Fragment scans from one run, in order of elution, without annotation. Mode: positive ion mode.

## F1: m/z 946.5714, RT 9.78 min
(146.9831 48); (164.9955 5); (226.9432 5); (467.2678 4); (605.5480 13); (606.5481 9); (625.5150 9); (626.5189 5); (627.5278 24); (628.5298 16); (629.5397 5); (749.5159 8); (751.3952 4); (751.5226 50); (752.5151 14); (753.5363 5); (808.5795 19); (809.5729 8); (810.5938 100); (811.6014 49); (812.6102 9); (813.6078 6)

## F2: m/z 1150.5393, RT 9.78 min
(146.9852 11); (627.5388 6); (628.5294 5); (749.5132 5); (750.5156 4); (751.4886 11); (751.5330 16); (752.5220 6); (808.5389 19); (808.5900 11); (809.4648 4); (809.5809 11); (810.4050 9); (810.4501 10); (810.5117 15); (810.5949 100); (811.6011 46); (812.5877 13); (822.6074 6); (876.5635 4); (878.5324 8); (878.5841 10)

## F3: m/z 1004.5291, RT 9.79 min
(146.9826 42); (226.9520 17); (362.8911 6); (362.9183 11); (605.5590 7); (627.5222 15); (628.5316 12); (751.5181 38); (752.5305 21); (797.5624 6); (798.6068 7); (808.5837 23); (809.5034 7); (809.5756 10); (810.4077 7); (810.4874 11); (810.5963 100); (811.4891 6); (811.5917 34); (812.6002 16); (868.5244 9); (868.5751 10)

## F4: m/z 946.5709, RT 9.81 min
(146.9835 58); (336.9285 5); (605.5502 16); (606.5552 6); (625.5197 6); (627.5349 30); (628.5262 13); (749.5167 8); (751.5262 36); (752.5197 13); (808.5834 20); (809.5842 10); (810.5955 100); (811.6066 50); (812.5996 14)

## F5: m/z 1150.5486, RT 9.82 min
(226.9527 11); (808.4991 7); (808.5784 19); (809.5485 9); (809.6108 8); (810.4607 5); (810.5988 100); (811.4347 7); (811.6040 47); (812.5901 15); (834.6061 5); (876.5304 6); (876.5732 14); (877.5243 7); (878.4736 10); (878.5803 45); (879.5278 11); (879.5936 20); (880.5824 9); (945.5437 5); (946.5465 5); (946.6023 5)

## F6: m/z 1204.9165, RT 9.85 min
(146.9807 9); (184.0710 15); (226.9474 5); (362.9289 7); (556.8564 5); (559.5054 5); (749.5068 7); (751.4830 11); (751.5356 22); (752.5345 15); (796.5662 4); (808.5898 18); (809.5844 15); (810.4669 10); (810.5977 100); (811.4385 5); (811.6077 51); (812.6167 6); (813.6187 5); (868.5593 5); (878.5609 7); (879.6049 6)

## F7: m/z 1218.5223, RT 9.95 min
(146.9700 11); (226.9032 5); (226.9451 16); (559.5136 12); (627.5334 11); (749.5215 10); (751.5334 13); (752.5272 9); (808.5867 19); (809.5792 23); (810.5952 100); (811.6051 59); (812.5992 21); (813.6220 7); (822.5632 5); (832.5889 5); (834.5965 7); (876.5739 11); (878.5873 20); (879.5892 8); (880.5998 7); (936.5074 5)

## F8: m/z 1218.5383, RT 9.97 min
(146.9781 8); (184.0705 6); (498.8886 6); (559.5089 8); (559.5392 7); (627.5243 6); (628.5364 8); (751.4777 8); (751.5370 15); (752.5430 5); (808.5778 20); (809.5254 6); (809.5877 18); (810.5997 100); (811.4601 7); (811.6115 56); (812.5510 12); (812.6044 21); (878.5098 7); (878.5813 21); (879.6002 8); (946.5670 11)

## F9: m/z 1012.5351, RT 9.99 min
(146.9836 22); (226.9483 7); (627.5311 16); (749.5094 9); (751.5240 24); (752.5388 8); (808.5794 31); (809.5864 13); (810.5958 100); (811.6049 41); (812.5621 6); (812.6084 12); (878.5317 5); (878.5967 10)

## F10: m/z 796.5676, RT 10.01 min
(146.9817 60); (149.1405 4); (184.0099 5); (184.0739 100); (185.0741 8); (226.9449 10); (455.2315 7); (592.5410 4); (613.4769 6); (613.5164 25); (614.5404 4); (627.5369 7); (628.5358 8); (737.4952 10); (738.5124 6); (749.5016 4); (751.5256 8); (788.6300 4); (793.5782 4)

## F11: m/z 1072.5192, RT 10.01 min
(146.9801 23); (226.9527 20); (336.9215 13); (362.9302 12); (430.8994 10); (540.8864 9); (566.9047 8); (625.4886 8); (627.5368 12); (634.8817 10); (749.5120 7); (751.5215 29); (752.5352 14); (753.5369 8); (796.5673 7); (808.5615 15); (809.5601 10); (810.5972 100); (811.5952 36); (812.5416 9); (812.6146 12); (868.5897 7)

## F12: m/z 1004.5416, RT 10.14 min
(146.9834 34); (226.9470 29); (352.8925 9); (362.9349 15); (605.5469 9); (627.5291 19); (749.4980 10); (750.5179 11); (751.5235 22); (752.4494 9); (752.5395 8); (797.5986 9); (808.5414 10); (808.5759 11); (809.5955 7); (810.4769 17); (810.5949 100); (811.4814 10); (811.5953 54); (812.5598 8); (813.6143 10); (869.5569 8)

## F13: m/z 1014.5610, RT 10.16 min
(146.9826 36); (226.9480 6); (472.8936 5); (625.5005 6); (627.4644 9); (627.5238 16); (628.5309 12); (749.5110 6); (751.5275 35); (752.5289 17); (753.5299 5); (808.5844 19); (809.5482 6); (809.5942 8); (810.4939 15); (810.5917 100); (811.6010 56); (812.5543 6); (812.6010 11); (878.5829 10)

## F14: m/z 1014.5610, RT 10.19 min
(146.9842 23); (605.5316 4); (625.5161 6); (627.5270 17); (628.5254 7); (749.5197 4); (751.5264 27); (752.5150 13); (808.5789 17); (809.5889 9); (810.4645 9); (810.6022 100); (811.6009 44); (812.6049 6); (878.5880 4); (879.5795 4)

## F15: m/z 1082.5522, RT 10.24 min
(751.5198 7); (752.5320 7); (808.5778 20); (809.5873 13); (810.3884 7); (810.5994 100); (811.6011 40); (812.6077 14); (813.6025 5); (878.5902 21); (879.5836 6); (946.5435 4)

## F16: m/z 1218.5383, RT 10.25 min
(226.9557 5); (472.9077 5); (627.5178 10); (751.5020 9); (752.5250 9); (808.5892 27); (809.5855 13); (809.7515 5); (810.4534 8); (810.6006 100); (811.4166 4); (811.5292 15); (811.6058 47); (812.5041 5); (812.5928 17); (834.6328 9); (878.4411 4); (878.5936 18); (879.5969 8); (880.5735 7); (890.5797 4); (1082.5605 4)

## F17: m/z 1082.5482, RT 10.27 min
(146.9816 11); (226.9544 7); (362.9160 5); (430.9216 5); (627.5368 16); (628.5171 5); (749.5045 7); (751.5314 27); (752.5395 12); (808.4756 4); (808.5882 26); (809.5906 12); (810.6024 100); (811.4614 4); (811.6052 56); (812.6017 19); (813.6085 5); (878.5304 5); (878.5900 8); (879.5530 6); (879.6249 4)

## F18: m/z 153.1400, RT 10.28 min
(96.0819 10); (111.0943 4); (124.1089 4); (153.1411 100)

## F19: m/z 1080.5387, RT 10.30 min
(146.9840 15); (226.9513 5); (627.5267 6); (628.5431 7); (751.5101 17); (752.4932 8); (752.5383 7); (808.5867 15); (809.5881 12); (810.5977 100); (811.4765 8); (811.5999 41); (812.6072 10); (878.6089 5); (879.5875 4)

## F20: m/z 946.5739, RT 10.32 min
(146.9834 79); (147.9906 7); (226.9511 7); (270.9784 5); (605.5486 23); (625.5175 12); (626.5269 5); (627.5353 41); (628.5351 15); (749.5054 10); (750.5203 8); (751.4300 9); (751.5197 49); (752.5322 25); (753.5275 8); (808.5701 18); (809.5844 14); (810.4763 10); (810.6011 100); (811.4976 6); (811.5980 57); (812.6012 19)

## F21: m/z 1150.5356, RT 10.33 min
(226.9579 10); (751.5278 7); (808.4420 6); (808.5446 16); (808.5886 26); (809.5855 16); (810.3533 6); (810.4083 6); (810.4713 13); (810.6020 100); (811.4625 8); (811.6044 60); (812.6063 16); (850.5492 6); (876.5712 16); (877.5787 6); (878.5922 41); (879.6014 28); (880.5640 11); (880.6159 8); (946.5784 16); (1014.5537 6)

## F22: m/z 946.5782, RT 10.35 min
(146.9830 83); (164.9946 7); (226.9543 7); (336.9289 6); (605.5455 12); (606.5549 8); (625.5209 6); (627.5347 37); (628.5405 23); (749.5217 12); (751.5308 48); (752.4788 9); (752.5319 23); (753.5354 7); (808.4745 6); (808.5661 14); (809.5980 10); (810.4523 7); (810.6000 100); (811.6004 50); (812.5640 11); (812.6154 15)

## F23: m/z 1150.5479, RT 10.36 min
(226.9487 9); (294.9367 5); (608.8545 7); (751.5142 10); (808.5753 19); (809.5777 13); (810.3567 4); (810.5905 100); (811.5083 12); (811.6066 45); (812.6082 23); (813.6194 4); (876.5604 5); (877.5398 7); (878.4904 8); (878.5967 43); (879.4525 5); (879.5057 9); (879.5773 24); (880.5889 5); (946.5961 5); (1082.5250 10)

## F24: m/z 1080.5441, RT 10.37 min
(146.9797 10); (226.9526 9); (336.9322 6); (627.5350 8); (628.5516 4); (749.5022 4); (751.5262 24); (752.5292 11); (808.5810 17); (809.5939 12); (810.5957 100); (811.6047 40); (812.6078 14); (813.6125 5); (878.5613 8)

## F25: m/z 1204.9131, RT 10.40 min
(146.9793 11); (184.0752 7); (200.9590 7); (226.9502 13); (362.9176 12); (626.5370 6); (627.5109 11); (628.5392 7); (751.4970 11); (751.5287 14); (752.5385 8); (796.5739 6); (797.5879 8); (808.5809 24); (809.5207 9); (809.6110 7); (810.6010 100); (811.4464 7); (811.6008 41); (812.6208 10); (822.6227 8); (878.5676 7)

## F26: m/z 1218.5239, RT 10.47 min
(146.9821 12); (184.0760 4); (472.8928 5); (627.5168 5); (749.4993 7); (751.4868 11); (751.5334 11); (782.5715 6); (806.5218 5); (808.4653 4); (808.5649 17); (809.5757 9); (810.2721 5); (810.3788 7); (810.5995 100); (811.4947 5); (811.6028 55); (812.6039 16); (834.5764 5); (878.5153 7); (878.5834 16); (879.5742 13)

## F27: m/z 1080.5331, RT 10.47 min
(146.9847 14); (226.9529 10); (362.9162 6); (605.5616 4); (625.5110 4); (626.5240 4); (627.5401 8); (749.4930 4); (750.5378 5); (751.5291 20); (752.5272 11); (808.5801 15); (809.5517 6); (809.5916 8); (810.4529 6); (810.5977 100); (811.4691 6); (811.5957 40); (812.6096 11); (878.5583 5); (878.6044 4); (879.5869 4)

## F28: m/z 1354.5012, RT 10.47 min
(146.9833 11); (188.0054 5); (362.9196 5); (435.1034 6); (627.4963 5); (751.4944 11); (781.5770 6); (785.5876 6); (808.5447 10); (809.5765 5); (810.5979 100); (811.5920 32); (812.5878 8); (812.8587 6); (878.5826 24); (879.5912 16); (946.5864 9)

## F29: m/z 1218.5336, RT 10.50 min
(146.9821 15); (158.9719 5); (226.9494 7); (472.8938 4); (627.5154 8); (723.4849 4); (749.5046 6); (751.4207 5); (751.5256 14); (752.5382 7); (808.5023 5); (808.5795 15); (809.5916 11); (810.6005 100); (811.6086 53); (812.6189 11); (832.5804 6); (878.4990 8); (878.5879 20); (879.5557 9); (880.4993 4); (946.5849 4)

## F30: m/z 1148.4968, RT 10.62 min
(146.9855 6); (158.9706 4); (226.9575 7); (430.9283 4); (627.5338 8); (628.5406 4); (749.5197 6); (751.4732 6); (751.5262 21); (752.5240 8); (808.5289 8); (808.5784 21); (809.5809 9); (810.4231 7); (810.5994 100); (811.4270 4); (811.5314 13); (811.5995 51); (812.6200 10); (876.5751 4); (878.5978 15); (880.6077 5)

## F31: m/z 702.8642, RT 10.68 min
(158.9623 27); (226.9502 100); (227.9522 12); (294.9402 18); (362.9222 9)

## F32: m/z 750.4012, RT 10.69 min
(184.0720 4); (200.9524 8); (216.9223 14); (226.9492 13); (709.3771 100); (710.2589 7); (710.3808 46); (711.3774 48); (712.3725 18)

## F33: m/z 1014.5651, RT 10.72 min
(146.9839 23); (226.9535 8); (336.9246 5); (605.5284 6); (627.5275 12); (628.5189 5); (751.5200 19); (752.5337 15); (808.5834 16); (809.5889 6); (810.4275 4); (810.5978 100); (811.6051 45); (812.6084 12); (878.5937 5)

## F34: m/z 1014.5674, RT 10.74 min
(146.9848 22); (226.9481 5); (404.9273 5); (605.5480 5); (606.5634 4); (627.5312 10); (628.5444 8); (749.5091 5); (751.5250 20); (752.5241 10); (753.5150 6); (808.5886 21); (809.5980 8); (810.6063 100); (811.6077 50); (812.6114 11); (878.5882 8)

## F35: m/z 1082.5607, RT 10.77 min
(146.9821 9); (226.9506 6); (472.9051 5); (605.5544 6); (625.5184 5); (627.5396 6); (628.5295 9); (751.5323 18); (752.5334 9); (808.5837 18); (809.5881 13); (810.3699 4); (810.5928 100); (811.6030 52); (812.5958 14); (878.5893 13); (879.5762 6)

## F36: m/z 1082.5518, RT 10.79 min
(146.9845 22); (226.9531 11); (605.5439 4); (627.5359 15); (628.5333 8); (749.5040 5); (751.3584 5); (751.5246 27); (752.5002 12); (752.5447 12); (808.5870 26); (809.5322 5); (809.5811 7); (810.4149 6); (810.5980 100); (811.4908 5); (811.6039 60); (812.5478 8); (812.6099 17); (878.5890 10)

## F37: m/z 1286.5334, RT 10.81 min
(226.9542 12); (284.9123 5); (362.9354 7); (430.9029 5); (608.8948 6); (676.8328 5); (751.5268 16); (808.5212 10); (808.5813 17); (809.5772 9); (810.4384 6); (810.5977 100); (811.5978 47); (812.6099 17); (823.6270 6); (876.5598 10); (878.3682 6); (878.5814 19); (879.5402 7); (879.5889 16); (880.6018 7); (946.5795 16)

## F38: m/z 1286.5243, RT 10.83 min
(751.4915 8); (784.6046 8); (804.8376 8); (808.5886 15); (810.4207 6); (810.4863 16); (810.5977 100); (811.4926 8); (811.6094 48); (812.5729 7); (812.6183 11); (823.6009 7); (834.5853 8); (876.5672 9); (878.5827 25); (879.4833 8); (879.5830 24); (880.6095 7); (946.5360 8); (948.5809 8); (1082.5177 9); (1150.5486 6)

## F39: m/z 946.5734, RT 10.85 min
(146.9834 42); (164.9937 5); (200.9523 7); (226.9511 5); (336.9195 6); (472.8960 5); (605.5438 13); (606.5526 9); (625.5264 6); (627.5290 30); (628.5013 8); (628.5389 8); (749.4691 7); (749.5110 7); (751.5255 40); (752.5329 17); (808.5831 14); (809.5746 10); (810.4542 6); (810.5930 100); (811.6006 44); (812.5867 13)

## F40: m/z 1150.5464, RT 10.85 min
(146.9794 13); (226.9522 10); (605.5652 5); (627.5330 5); (749.5045 6); (751.4345 6); (751.5222 10); (752.5021 8); (808.4897 9); (808.5757 22); (809.6104 6); (810.3332 4); (810.3902 6); (810.5976 100); (811.4890 10); (811.5962 47); (812.6118 17); (813.6014 5); (878.5177 6); (878.5895 20); (879.5873 12); (880.5833 6)

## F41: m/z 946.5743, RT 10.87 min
(146.9822 76); (147.9832 6); (164.9930 10); (200.9594 4); (226.9515 8); (605.5494 12); (606.5474 5); (625.5191 8); (627.5240 32); (628.5368 17); (749.5086 9); (750.5077 5); (751.5237 38); (752.5305 20); (753.5399 6); (808.5703 14); (809.5778 11); (810.4520 6); (810.6004 100); (811.5076 8); (811.5981 36); (812.5908 9)

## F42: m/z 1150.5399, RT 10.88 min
(146.9792 7); (200.9507 4); (226.9503 14); (488.8558 4); (540.8993 4); (605.5431 4); (627.5281 7); (751.4626 6); (751.5331 19); (752.5330 11); (808.5889 17); (809.5069 4); (809.5862 22); (810.3900 5); (810.4568 6); (810.5972 100); (811.5967 60); (812.5975 17); (878.5222 5); (878.5983 19); (879.5864 6)

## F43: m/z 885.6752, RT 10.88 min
(158.9684 5); (218.0904 5); (226.9503 21); (270.9850 9); (309.1435 5); (338.9654 6); (352.8959 7); (430.9185 7); (445.2736 5); (475.9868 5); (627.5568 5); (628.5296 7); (751.5366 8); (763.5333 5); (810.5893 8); (822.5857 9); (885.6760 100)

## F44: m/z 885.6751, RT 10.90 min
(135.0023 6); (146.9826 8); (158.9549 5); (184.0704 6); (200.9453 6); (218.9134 5); (226.9509 29); (270.9758 19); (285.9942 5); (295.9623 5); (336.9206 6); (352.9064 5); (406.9396 5); (420.8866 6); (447.8898 5); (488.8541 5); (588.4692 4); (885.6746 100)

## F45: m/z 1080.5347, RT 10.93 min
(146.9828 13); (226.9520 11); (627.5190 8); (751.5073 17); (752.5322 13); (753.5327 5); (808.5771 26); (809.5280 5); (809.5869 9); (810.4423 6); (810.6010 100); (811.6016 42); (812.5880 14); (878.5385 7); (878.5842 13)

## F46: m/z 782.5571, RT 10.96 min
(146.9812 45); (184.0738 100); (218.9201 4); (226.9498 10); (378.8981 4); (575.5084 4); (577.5170 7); (580.5140 4); (599.4621 8); (599.5090 8); (600.5114 6); (601.5116 11); (602.4933 5); (723.4672 8); (724.4965 7); (725.5118 6)

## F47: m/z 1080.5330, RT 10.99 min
(146.9831 18); (226.9490 13); (430.9091 4); (605.5301 5); (627.5278 15); (628.5103 5); (749.4971 6); (751.5189 20); (752.4623 5); (752.5234 10); (808.4547 5); (808.5767 26); (809.5831 10); (810.4033 4); (810.5947 100); (811.5997 45); (812.5980 8); (878.5982 7); (879.5948 4)

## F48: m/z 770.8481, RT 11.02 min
(158.9474 4); (158.9689 19); (184.0742 14); (226.9502 100); (227.9562 9); (294.9366 7); (362.9244 21); (430.9048 5)

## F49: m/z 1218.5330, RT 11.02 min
(226.9521 8); (362.9337 9); (474.9380 7); (506.3566 5); (522.0294 4); (627.5192 5); (751.4744 6); (751.5299 9); (808.5918 20); (809.5829 9); (810.4523 11); (810.5933 100); (811.6067 51); (812.5880 16); (876.5660 5); (878.5486 16); (878.5985 17); (879.5917 10); (880.5553 4); (946.5615 6); (947.5486 5)

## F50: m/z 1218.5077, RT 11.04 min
(226.9501 10); (472.9028 5); (610.9172 5); (627.5259 5); (634.8624 5); (702.8841 7); (751.4000 5); (751.4492 5); (751.5233 18); (752.4345 7); (808.5829 19); (809.5687 14); (810.3956 6); (810.5897 100); (811.6000 66); (812.5848 14); (861.6139 5); (877.5797 5); (878.5141 9); (878.5826 20); (879.5314 8); (879.5818 10)

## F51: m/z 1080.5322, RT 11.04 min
(146.9792 12); (226.9497 13); (430.8956 5); (605.5384 4); (627.4974 7); (627.5338 12); (749.5213 6); (751.5266 20); (752.5260 12); (753.4998 4); (808.4654 4); (808.5799 18); (809.5778 6); (810.4167 7); (810.4716 11); (810.5961 100); (811.5952 49); (812.6004 10); (813.5970 7); (876.5893 4); (878.5964 13); (879.5882 5)

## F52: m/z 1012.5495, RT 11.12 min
(146.9826 31); (226.9489 9); (605.5089 4); (605.5569 8); (626.5187 4); (627.5264 12); (628.5330 4); (751.4368 5); (751.5247 24); (752.5239 13); (808.5902 19); (809.5850 7); (810.3686 5); (810.4121 4); (810.4960 17); (810.5948 100); (811.6030 43); (812.6065 11); (878.5439 6); (878.5834 7)

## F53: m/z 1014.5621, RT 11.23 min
(146.9834 27); (226.9559 4); (605.5412 5); (627.5371 13); (628.5382 6); (751.5189 28); (752.5281 14); (808.5358 8); (808.5886 18); (809.5804 11); (810.4830 11); (810.5979 100); (811.6069 47); (812.6042 16); (878.5861 9)

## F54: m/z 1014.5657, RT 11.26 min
(146.9853 24); (226.9508 9); (336.9339 4); (605.5453 5); (625.5203 6); (627.5324 13); (628.5377 8); (751.5288 26); (752.5316 14); (808.5842 16); (809.5760 11); (810.6010 100); (811.5031 10); (811.5977 50); (812.5580 12); (812.6116 10); (878.5970 6); (879.5795 5)

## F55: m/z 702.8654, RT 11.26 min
(158.9651 24); (226.9523 100); (227.9627 7); (362.9257 13)

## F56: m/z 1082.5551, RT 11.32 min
(146.9800 14); (226.9544 4); (627.5295 9); (628.5241 4); (749.4982 5); (751.5263 15); (752.5386 7); (808.5108 6); (808.5810 15); (809.5637 5); (810.4399 7); (810.5095 20); (810.5943 100); (811.6055 41); (812.6090 11); (878.5799 12); (879.5969 7)

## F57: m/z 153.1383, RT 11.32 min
(96.0726 7); (98.0905 6); (111.0937 4); (123.1030 4); (125.1078 11); (153.1402 100)

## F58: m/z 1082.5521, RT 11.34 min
(146.9823 11); (226.9482 9); (627.5415 6); (628.5351 6); (751.5270 19); (752.5113 11); (808.5790 16); (809.5892 11); (810.5988 100); (811.4232 4); (811.4771 4); (811.5929 47); (812.6126 15); (878.5596 6)

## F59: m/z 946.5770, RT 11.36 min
(146.9832 61); (164.9972 5); (226.9532 5); (336.9111 5); (605.5519 21); (606.5453 7); (625.4911 5); (625.5198 6); (627.5295 35); (628.5175 11); (749.4817 5); (749.5180 6); (751.5314 31); (752.4570 5); (752.5262 20); (808.5922 12); (809.5732 11); (810.5997 100); (811.4651 5); (811.6000 37); (812.5992 12)

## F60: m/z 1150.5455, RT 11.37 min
(146.9771 7); (226.9488 19); (336.9245 6); (474.9273 4); (627.5324 5); (751.5161 14); (752.5418 4); (808.5912 13); (809.5516 5); (809.5973 9); (810.3895 5); (810.4725 7); (810.5997 100); (811.5234 10); (811.6004 43); (812.5169 4); (812.6158 10); (834.5576 5); (878.6004 16); (879.5833 8); (880.5820 4)

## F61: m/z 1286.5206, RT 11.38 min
(226.9532 14); (406.9427 5); (430.9123 14); (472.9024 5); (702.8525 5); (751.5275 6); (752.5254 6); (808.5991 12); (810.4219 5); (810.5996 100); (811.3443 6); (811.5369 9); (811.5980 40); (812.5900 6); (812.6466 7); (832.5511 5); (878.6038 18); (879.5910 7); (945.5826 5); (946.5804 7); (947.5833 6); (1150.5586 5)

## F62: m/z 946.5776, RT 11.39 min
(146.9835 79); (164.9896 5); (603.5277 4); (605.5497 17); (606.5547 6); (625.5182 10); (627.5339 42); (628.5385 16); (629.5419 6); (749.5161 7); (751.4055 4); (751.5326 43); (752.5245 22); (753.5397 4); (808.5881 16); (809.5781 8); (810.5999 100); (811.4919 7); (811.6057 48); (812.5374 5); (812.6074 10); (813.6160 6)

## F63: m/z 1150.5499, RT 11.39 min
(146.9849 9); (226.9465 11); (541.9413 5); (566.8865 5); (608.8807 6); (751.5232 6); (808.5906 19); (809.5490 9); (809.5970 6); (810.6037 100); (811.6014 58); (812.6113 15); (813.5839 6); (876.5082 6); (876.5725 6); (877.5790 6); (878.5974 57); (879.6053 36); (880.5547 6); (880.6060 9); (946.5561 7); (947.5889 9)

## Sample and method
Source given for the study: animalia
Mass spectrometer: maXis
Preparation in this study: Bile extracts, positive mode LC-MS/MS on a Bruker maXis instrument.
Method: positive mode LC-MS/MS, maXis
Material: bile
Data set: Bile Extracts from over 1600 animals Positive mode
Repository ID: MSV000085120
